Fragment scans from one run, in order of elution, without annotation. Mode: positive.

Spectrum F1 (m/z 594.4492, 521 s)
{115.112 7, 173.154 11, 231.196 4, 233.174 5, 289.238 5, 568.928 10, 569.439 8, 582.951 11, 583.447 8, 583.951 7, 590.891 9, 591.393 8, 591.462 84, 591.963 100, 592.401 5, 592.462 55, 592.898 5, 594.441 62}

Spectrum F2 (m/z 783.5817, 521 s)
{115.111 6, 117.092 7, 173.152 14, 233.176 6, 772.085 6, 772.580 6, 780.590 74, 781.095 100, 781.595 40, 783.571 58}

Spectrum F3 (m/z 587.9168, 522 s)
{99.082 7, 115.109 9, 117.091 13, 173.152 19, 207.016 9, 233.170 9, 280.704 6, 310.239 9, 365.133 6, 534.282 6, 568.923 9, 573.391 6, 579.401 19, 579.902 23, 580.404 7, 582.951 24, 583.452 14, 584.410 12, 584.898 9, 585.428 7, 585.463 8, 587.912 100}

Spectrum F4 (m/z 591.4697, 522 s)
{115.109 4, 117.089 3, 173.150 5, 174.158 3, 231.192 4, 233.172 4, 291.222 3, 337.102 3, 365.141 3, 568.935 5, 569.442 2, 579.897 3, 580.398 3, 582.949 12, 583.450 10, 583.958 5, 587.911 9, 588.413 10, 588.917 11, 589.412 5, 589.911 2, 591.463 100}

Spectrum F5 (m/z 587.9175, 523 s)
{115.110 7, 116.115 7, 155.111 5, 173.152 18, 175.133 9, 232.199 7, 251.160 6, 280.190 9, 309.205 7, 463.373 6, 579.400 18, 579.445 5, 579.908 12, 580.411 5, 582.951 27, 583.442 10, 583.950 10, 584.413 12, 584.777 6, 584.908 8, 584.948 5, 587.912 100}

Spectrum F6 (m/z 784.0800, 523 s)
{115.111 13, 117.089 11, 173.152 21, 175.132 6, 231.194 7, 233.173 8, 780.590 59, 781.095 100, 781.593 57, 782.099 20, 782.531 5, 784.075 35}

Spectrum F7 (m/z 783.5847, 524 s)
{115.109 5, 117.089 7, 173.152 8, 175.132 6, 231.192 6, 772.076 4, 780.593 55, 781.094 100, 781.596 35}

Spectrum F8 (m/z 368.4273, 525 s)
{275.961 5, 284.799 5, 366.138 25, 366.214 4, 368.424 100}

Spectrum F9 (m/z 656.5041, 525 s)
{116.081 33, 117.086 37, 157.119 100, 173.152 35, 175.129 38, 239.133 33, 244.019 38, 267.233 37, 270.320 43, 312.320 33, 330.720 41, 390.262 33, 407.298 33, 582.406 35, 619.540 35, 641.526 48, 647.973 86, 648.476 95, 649.719 41, 653.957 97, 654.415 49, 654.454 73}

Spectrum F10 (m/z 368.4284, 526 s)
{147.113 4, 366.139 18, 368.424 100}

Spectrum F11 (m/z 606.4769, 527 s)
{115.107 8, 117.088 8, 173.154 9, 207.142 7, 272.196 7, 298.750 7, 302.725 6, 310.324 6, 336.778 14, 348.277 7, 359.293 8, 365.131 7, 389.112 7, 559.076 10, 597.945 14, 598.461 19, 598.947 9, 599.461 7, 600.932 11, 603.254 6, 603.630 6, 606.468 100}

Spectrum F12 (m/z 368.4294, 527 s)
{128.952 21, 198.972 19, 288.996 18, 325.326 20, 366.136 100}

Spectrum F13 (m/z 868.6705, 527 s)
{115.110 63, 117.090 79, 133.080 25, 173.152 100, 175.125 45, 176.131 25, 231.192 69, 233.176 64, 238.820 33, 272.193 29, 273.184 23, 289.238 40, 291.216 31, 369.261 24, 441.302 24, 465.336 28, 488.313 23, 670.519 24, 786.035 35, 826.841 26, 864.638 36, 865.338 25}

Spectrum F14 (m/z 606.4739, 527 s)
{115.076 4, 115.112 4, 173.154 6, 233.173 3, 243.182 4, 269.719 6, 283.265 3, 298.742 6, 301.215 3, 347.274 4, 369.266 3, 390.313 3, 431.278 3, 592.491 3, 597.954 31, 598.457 13, 598.959 8, 600.936 3, 601.438 5, 604.423 3, 604.550 3, 606.468 100}

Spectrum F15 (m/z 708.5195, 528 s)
{251.042 28, 259.154 8, 282.272 8, 307.102 14, 309.277 8, 327.076 30, 365.133 40, 366.136 29, 383.140 76, 384.142 12, 439.202 58, 440.205 37, 441.210 10, 495.266 54, 496.268 36, 525.850 8, 607.397 21, 663.453 100, 664.457 49, 665.465 20, 706.601 8, 708.512 71}

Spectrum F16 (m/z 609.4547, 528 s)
{115.110 9, 117.089 9, 173.151 12, 214.156 9, 231.196 10, 233.172 8, 269.715 16, 283.264 11, 301.719 10, 337.105 7, 365.129 8, 597.956 17, 598.465 28, 598.970 16, 599.452 10, 600.431 8, 601.430 8, 605.957 7, 606.466 82, 606.971 75, 607.468 66, 609.451 100}

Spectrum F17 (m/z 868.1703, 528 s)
{115.074 6, 115.112 13, 117.089 10, 173.152 34, 174.163 5, 175.132 11, 214.165 5, 228.204 5, 231.196 7, 232.196 6, 233.168 11, 283.255 5, 289.234 7, 422.352 5, 430.285 6, 601.427 5, 826.109 6, 859.648 5, 860.611 5, 864.629 5, 866.603 5, 868.158 100}

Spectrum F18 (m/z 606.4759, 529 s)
{115.111 5, 117.087 4, 173.153 11, 231.194 5, 233.175 3, 243.172 3, 269.717 3, 272.195 3, 298.736 4, 327.751 7, 357.287 4, 386.303 2, 394.804 3, 597.952 17, 598.458 20, 598.955 9, 599.463 4, 600.433 4, 600.929 5, 601.433 2, 603.413 2, 606.467 100}

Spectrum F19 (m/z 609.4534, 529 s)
{115.110 16, 117.090 12, 173.153 17, 175.131 5, 214.156 7, 231.194 9, 269.716 5, 298.738 5, 301.217 6, 327.760 6, 330.235 5, 597.954 46, 598.458 21, 598.961 8, 599.458 7, 600.431 12, 600.940 6, 601.431 5, 606.467 69, 606.968 89, 607.472 64, 609.446 100}

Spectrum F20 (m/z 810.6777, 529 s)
{145.121 100, 146.124 12, 148.139 7, 199.131 12, 217.179 40, 255.224 24, 289.238 58, 290.239 17, 304.839 6, 361.298 17, 433.346 19, 434.355 6, 446.900 6, 505.320 7, 505.408 13, 589.407 7, 721.568 8, 793.644 19, 794.640 8, 808.603 7, 809.072 7, 810.669 33}

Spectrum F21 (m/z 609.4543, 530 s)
{115.111 15, 117.091 9, 173.154 29, 175.131 7, 231.194 11, 233.173 7, 269.719 11, 272.197 5, 289.235 5, 298.738 9, 327.761 6, 359.263 5, 597.955 36, 598.458 28, 598.957 18, 600.432 17, 600.933 8, 601.431 5, 606.468 92, 606.971 91, 607.472 61, 609.447 100}

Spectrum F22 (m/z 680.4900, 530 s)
{175.137 10, 284.723 6, 327.078 30, 328.074 13, 337.102 17, 338.101 10, 365.134 30, 366.145 9, 367.338 6, 383.139 45, 384.140 15, 439.203 44, 440.207 19, 495.260 24, 495.345 6, 496.274 6, 607.391 13, 608.393 6, 612.435 6, 663.453 100, 664.454 65, 665.456 12}

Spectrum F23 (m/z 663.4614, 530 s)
{219.847 10, 269.722 9, 273.128 12, 273.178 16, 298.739 10, 305.864 9, 325.886 9, 327.079 37, 328.081 20, 349.268 15, 383.137 37, 384.145 17, 385.140 9, 387.796 10, 439.201 22, 440.203 11, 452.774 11, 495.332 9, 607.390 33, 619.921 10, 633.379 14, 663.453 100}

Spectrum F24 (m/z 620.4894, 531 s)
{115.110 4, 117.091 4, 173.153 8, 247.047 2, 269.706 2, 309.202 2, 347.275 3, 365.135 3, 528.050 3, 597.953 4, 609.423 4, 611.967 7, 612.467 10, 612.970 4, 613.472 4, 616.927 7, 617.436 8, 617.931 6, 618.135 3, 618.422 5, 618.944 4, 620.482 100}

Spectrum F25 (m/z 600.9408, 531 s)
{115.110 41, 117.090 41, 173.153 92, 174.155 16, 175.131 22, 214.154 28, 231.196 59, 233.173 29, 241.197 18, 243.175 22, 269.717 26, 270.221 16, 272.200 17, 289.234 24, 298.737 29, 299.240 22, 301.216 17, 385.805 14, 597.954 97, 598.455 100, 598.958 83, 600.935 31}

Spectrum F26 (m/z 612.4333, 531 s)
{115.110 8, 173.152 12, 185.134 4, 214.155 8, 231.194 4, 243.175 8, 272.698 5, 301.219 5, 600.433 16, 600.934 13, 601.433 10, 601.938 5, 608.944 89, 609.448 100, 609.949 61, 610.450 25, 612.425 33}

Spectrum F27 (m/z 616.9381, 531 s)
{115.111 10, 117.091 11, 173.151 13, 174.159 9, 185.153 7, 251.160 7, 269.722 12, 280.182 7, 370.236 7, 597.958 14, 605.458 7, 608.408 14, 608.627 8, 608.932 21, 609.413 10, 609.928 11, 611.972 27, 612.478 19, 613.431 11, 613.951 18, 614.971 7, 616.932 100}

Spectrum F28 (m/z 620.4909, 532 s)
{115.112 5, 117.093 3, 173.153 11, 175.130 4, 231.193 4, 234.175 3, 243.168 3, 251.158 3, 291.209 4, 342.283 3, 597.952 3, 598.461 3, 608.416 3, 611.968 7, 612.472 7, 612.967 4, 616.928 4, 617.432 15, 617.934 12, 618.415 4, 618.929 3, 620.484 100}

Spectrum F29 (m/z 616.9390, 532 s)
{115.107 6, 117.090 10, 173.153 7, 174.155 5, 231.191 6, 263.002 4, 445.245 3, 519.321 4, 597.945 6, 598.974 5, 608.417 17, 608.925 5, 609.420 7, 609.925 5, 611.970 16, 612.933 8, 613.431 14, 613.931 5, 615.419 4, 616.932 100}

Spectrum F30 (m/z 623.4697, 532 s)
{115.110 6, 173.153 11, 174.160 4, 231.194 8, 269.721 5, 598.957 4, 600.929 4, 611.970 8, 612.472 12, 612.975 5, 613.473 7, 619.911 7, 620.412 11, 620.483 100, 620.924 7, 620.987 81, 621.424 6, 621.485 51, 623.464 44}

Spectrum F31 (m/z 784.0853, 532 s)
{115.111 7, 117.090 10, 173.152 17, 231.196 9, 365.139 5, 780.591 53, 781.095 100, 781.596 57, 782.095 22}

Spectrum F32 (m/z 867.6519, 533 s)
{115.083 5, 115.111 17, 144.073 5, 173.153 34, 174.155 8, 175.132 16, 227.198 9, 232.192 8, 233.133 5, 233.179 11, 309.275 7, 428.310 5, 447.349 6, 487.318 6, 611.433 10, 611.928 8, 786.049 5, 788.584 5, 795.539 7, 862.017 5, 865.110 7, 867.658 100}

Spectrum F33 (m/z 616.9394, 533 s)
{115.113 12, 117.090 6, 173.151 9, 175.136 7, 193.020 4, 231.192 8, 289.240 5, 597.446 4, 597.962 13, 598.459 5, 603.428 4, 608.413 17, 608.914 12, 609.440 4, 611.970 8, 612.473 13, 612.929 5, 612.978 5, 613.433 10, 613.936 5, 614.992 4, 616.931 100}

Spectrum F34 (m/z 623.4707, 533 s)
{115.108 7, 117.090 5, 173.150 9, 231.195 7, 347.276 5, 611.971 12, 612.475 8, 612.969 5, 619.917 8, 620.405 8, 620.484 100, 620.983 96, 621.485 43, 623.462 59}

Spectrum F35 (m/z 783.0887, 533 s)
{115.111 7, 117.089 7, 173.152 17, 175.132 6, 227.196 5, 231.193 5, 233.174 5, 365.131 5, 774.550 5, 780.593 100, 781.095 83}

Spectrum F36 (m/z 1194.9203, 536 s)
{107.972 8, 115.108 8, 173.150 8, 250.213 8, 462.218 8, 611.435 7, 674.840 8, 704.611 8, 809.405 8, 1108.166 8, 1177.879 5, 1194.905 100}

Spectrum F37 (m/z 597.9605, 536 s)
{115.111 25, 117.090 14, 173.153 77, 174.155 9, 175.132 12, 214.154 11, 231.194 27, 233.174 14, 241.200 6, 243.174 20, 269.718 26, 270.220 15, 272.196 14, 289.236 12, 298.740 24, 299.242 10, 301.213 9, 327.760 15, 347.278 8, 356.781 12, 405.323 6, 597.954 100}

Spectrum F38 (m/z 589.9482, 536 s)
{115.110 22, 116.114 10, 117.089 61, 173.153 100, 174.156 12, 175.132 52, 231.195 40, 232.195 10, 233.174 50, 234.178 24, 289.235 13, 291.216 25, 347.281 8, 349.259 21, 365.136 10, 405.323 9, 407.296 17, 465.352 16, 523.376 10, 587.405 10, 588.081 13, 588.420 11}

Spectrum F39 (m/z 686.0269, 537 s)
{99.048 42, 101.062 42, 116.113 44, 117.089 100, 157.122 51, 162.071 41, 207.059 42, 217.175 39, 233.172 49, 365.129 49, 419.273 44, 449.092 46, 575.378 42, 597.948 41, 611.418 49, 611.932 71, 677.500 46, 679.984 73, 682.324 42, 682.983 53, 683.500 71, 684.458 41}

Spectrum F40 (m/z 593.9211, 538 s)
{115.110 29, 117.090 25, 141.113 9, 173.152 36, 174.158 13, 231.193 9, 233.171 16, 241.205 9, 269.724 12, 290.234 9, 291.221 10, 292.243 8, 298.737 21, 299.246 10, 327.751 15, 385.806 12, 463.358 9, 538.998 9, 545.870 8, 591.442 85, 591.946 100, 593.924 36}

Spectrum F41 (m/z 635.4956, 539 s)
{112.082 6, 163.113 7, 173.153 17, 199.129 17, 226.945 6, 233.176 12, 269.712 6, 278.723 6, 283.263 7, 327.790 7, 330.250 9, 343.245 7, 354.923 7, 356.798 8, 365.136 8, 597.950 7, 601.970 7, 616.574 6, 626.979 14, 627.486 6, 629.454 10, 635.487 100}

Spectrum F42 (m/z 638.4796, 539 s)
{117.090 16, 141.111 7, 173.152 20, 231.134 7, 289.226 10, 298.726 7, 312.235 7, 330.232 6, 356.779 16, 357.283 7, 357.338 6, 385.801 10, 626.981 12, 627.478 12, 627.979 10, 628.140 7, 628.491 13, 629.937 8, 630.450 10, 635.486 61, 635.989 100, 636.492 37}

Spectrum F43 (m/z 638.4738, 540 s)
{115.111 7, 117.089 12, 173.152 15, 174.157 5, 192.168 4, 231.192 17, 232.196 4, 272.705 5, 283.255 4, 289.234 5, 298.742 9, 597.964 5, 626.976 21, 627.479 15, 627.978 11, 629.449 9, 629.957 4, 635.489 100, 635.991 73, 636.491 35, 638.467 46}

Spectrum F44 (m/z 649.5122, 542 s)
{115.111 13, 117.087 22, 173.152 9, 328.752 5, 337.099 44, 338.102 7, 343.337 5, 351.702 6, 381.339 5, 393.206 5, 503.712 5, 627.476 5, 640.988 13, 641.762 5, 641.991 6, 645.956 7, 646.456 26, 646.948 13, 647.460 9, 647.539 6, 647.954 6, 649.504 100}

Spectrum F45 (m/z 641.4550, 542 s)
{115.111 4, 173.153 8, 629.452 6, 629.951 6, 630.457 6, 637.967 90, 638.469 100, 638.969 51, 639.472 17, 641.447 16}

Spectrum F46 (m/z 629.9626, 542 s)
{115.112 36, 117.089 40, 173.152 61, 175.133 18, 214.156 16, 231.194 28, 233.176 55, 243.173 26, 250.199 16, 272.196 19, 289.241 17, 298.737 37, 299.238 14, 301.213 16, 327.761 17, 347.278 18, 356.784 19, 626.775 15, 626.977 69, 627.477 100, 627.977 58, 629.956 44}

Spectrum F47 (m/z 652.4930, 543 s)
{117.089 8, 173.153 8, 218.181 5, 224.234 5, 311.291 6, 337.103 20, 357.279 5, 483.361 6, 583.399 5, 626.965 16, 640.991 12, 641.497 7, 641.988 8, 642.029 8, 648.934 8, 649.503 89, 649.937 6, 650.005 100, 650.453 6, 650.510 43, 650.653 9, 652.484 42}

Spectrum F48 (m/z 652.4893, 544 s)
{115.112 4, 117.092 7, 173.149 7, 231.194 8, 337.102 13, 338.110 4, 627.475 5, 640.993 7, 641.490 5, 641.987 4, 648.927 8, 649.429 11, 649.505 100, 650.004 89, 650.508 40, 652.484 37}

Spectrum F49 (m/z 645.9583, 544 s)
{115.110 22, 173.152 23, 303.254 7, 309.288 6, 368.276 7, 401.807 7, 418.793 6, 561.744 6, 626.973 16, 637.454 10, 637.951 15, 638.794 7, 640.996 12, 641.489 13, 641.953 9, 642.450 13, 642.958 10, 643.062 7, 643.497 14, 643.784 7, 643.829 7, 645.954 100}

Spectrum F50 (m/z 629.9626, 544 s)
{115.111 54, 117.090 31, 173.152 95, 174.155 20, 214.154 19, 231.196 57, 233.173 26, 243.175 24, 269.718 47, 270.220 12, 272.196 24, 289.235 19, 291.215 14, 298.739 33, 299.239 14, 301.216 19, 327.761 15, 405.319 13, 626.973 99, 627.476 100, 627.978 63, 629.954 41}

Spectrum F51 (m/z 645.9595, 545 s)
{115.111 4, 117.091 16, 173.153 11, 175.132 5, 231.195 4, 289.231 5, 307.245 4, 309.207 6, 309.709 4, 347.276 5, 617.393 4, 627.478 6, 637.441 7, 637.936 4, 640.993 14, 641.946 7, 642.454 12, 642.513 4, 642.948 5, 643.517 6, 643.979 4, 645.951 100}

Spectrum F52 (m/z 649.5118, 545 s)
{107.966 2, 115.109 2, 117.090 2, 173.151 6, 175.130 2, 251.160 2, 289.232 1, 337.105 3, 626.976 2, 627.471 2, 637.441 2, 638.442 2, 640.994 3, 641.488 5, 641.996 2, 642.478 3, 645.950 9, 646.452 14, 646.948 8, 647.454 4, 647.946 3, 649.504 100}

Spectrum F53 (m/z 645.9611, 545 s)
{115.109 84, 117.090 42, 173.151 88, 233.172 20, 338.230 21, 405.316 20, 501.320 18, 620.698 16, 626.984 19, 627.483 31, 637.438 35, 637.930 30, 638.444 20, 640.994 34, 641.459 20, 641.498 42, 641.947 58, 642.448 100, 642.774 15, 642.948 29, 643.470 24}

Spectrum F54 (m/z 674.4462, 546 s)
{193.098 9, 241.200 11, 319.198 11, 325.218 9, 337.097 15, 337.925 10, 365.133 41, 366.137 17, 596.475 9, 627.473 11, 629.955 9, 640.367 9, 640.446 100, 640.949 49, 641.447 23, 641.936 24, 662.982 16, 670.951 9, 671.496 41, 671.993 17, 672.490 32, 674.456 11}

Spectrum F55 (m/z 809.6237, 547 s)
{116.113 11, 117.091 12, 119.095 7, 173.154 18, 231.195 12, 233.177 11, 234.174 10, 260.105 8, 283.259 7, 305.238 7, 313.192 10, 446.778 8, 450.859 8, 640.242 8, 640.448 15, 640.952 38, 642.432 8, 643.513 11, 720.362 7, 772.383 7, 807.592 10, 809.614 100}

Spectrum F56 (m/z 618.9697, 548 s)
{115.112 27, 116.116 9, 117.091 16, 173.152 100, 174.159 10, 175.131 34, 189.149 10, 231.194 17, 232.197 22, 233.175 29, 289.240 13, 290.236 9, 291.218 22, 292.221 11, 349.259 11, 407.302 15, 465.340 8, 466.351 8, 541.384 11, 561.403 9, 615.921 12, 616.427 15}

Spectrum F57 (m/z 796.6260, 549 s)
{101.060 10, 119.090 10, 227.199 100, 228.203 17, 231.188 8, 233.173 19, 242.189 9, 262.199 9, 271.203 10, 283.267 9, 287.702 10, 301.206 9, 337.270 9, 399.824 8, 407.369 8, 408.289 8, 583.941 9, 589.961 9, 600.546 9, 640.444 14, 640.941 10, 641.459 8}

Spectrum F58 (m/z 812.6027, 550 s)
{115.109 15, 117.089 11, 173.151 18, 174.157 5, 231.196 5, 233.171 8, 387.273 4, 640.430 6, 801.603 6, 808.901 5, 809.031 4, 809.611 100, 809.981 4, 810.114 83, 810.616 60, 810.755 4}

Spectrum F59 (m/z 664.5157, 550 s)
{115.112 13, 117.090 19, 199.167 11, 230.143 9, 233.174 18, 272.196 8, 282.212 7, 298.217 8, 319.748 8, 331.219 11, 350.256 12, 358.822 7, 467.800 8, 511.892 8, 619.425 11, 655.999 19, 656.495 20, 657.159 8, 657.801 8, 658.478 11, 661.463 9, 664.509 100}

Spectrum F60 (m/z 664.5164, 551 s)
{115.111 10, 173.152 4, 199.167 6, 231.194 6, 233.169 4, 298.738 3, 357.298 3, 388.281 3, 429.286 4, 505.363 3, 655.993 8, 656.507 6, 656.818 4, 656.992 6, 657.154 4, 657.484 4, 658.472 4, 658.975 4, 662.148 4, 662.497 7, 662.837 5, 664.509 100}

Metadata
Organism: Homo sapiens
Acquired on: maXis
Material: skin swab
Title: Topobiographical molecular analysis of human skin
